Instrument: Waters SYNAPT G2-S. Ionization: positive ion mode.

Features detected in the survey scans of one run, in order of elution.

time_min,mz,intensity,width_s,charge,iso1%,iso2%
24.07,291.082,4.4e2,35,-,-,-
24.10,421.231,4.7e2,4,-,-,-
24.13,208.094,6.0e2,24,-,-,-
24.19,316.080,4.6e2,12,-,-,-
24.21,335.337,6.3e2,10,-,-,-
24.23,707.118,6.6e2,14,-,-,-
24.23,502.490,4.4e2,75,-,-,-
24.25,336.148,4.8e2,42,-,-,-
24.25,430.153,4.6e2,7,-,-,-
24.27,342.013,4.3e2,27,-,-,-
24.28,373.066,5.6e2,18,-,-,-
24.28,144.100,4.3e2,53,-,-,-
24.28,547.351,4.0e2,20,-,-,-
24.32,357.093,5.2e2,19,-,-,-
24.33,782.138,4.3e2,16,1,64,-
24.35,389.391,5.4e2,14,-,-,-
24.37,329.100,4.6e2,22,-,-,-
24.37,356.062,4.3e2,12,-,-,-
24.39,779.142,8.8e2,7,-,-,-
24.45,614.172,5.1e2,28,-,-,-
24.48,763.211,6.6e2,21,-,-,-
24.55,224.087,5.1e2,14,-,-,-
24.55,591.377,4.1e2,32,-,-,-
24.57,665.573,4.0e2,34,-,-,-
24.60,781.145,5.2e2,13,-,-,-
24.60,332.181,5.1e2,22,-,-,-
24.60,360.119,4.9e2,21,-,-,-
24.65,422.188,4.3e2,27,-,-,-
24.69,332.302,4.8e2,22,-,-,-
24.69,387.093,4.7e2,11,-,-,-
24.71,707.124,5.4e2,14,-,-,-
24.75,360.381,4.5e2,17,-,-,-
24.75,417.163,4.0e2,14,-,-,-
24.79,803.230,4.0e2,38,-,-,-
24.79,430.155,4.0e2,17,-,-,-
24.80,408.359,5.1e2,8,-,-,-
24.82,360.123,4.0e2,16,-,-,-
24.85,430.149,4.2e2,9,-,-,-
24.89,621.388,4.3e2,37,-,-,-
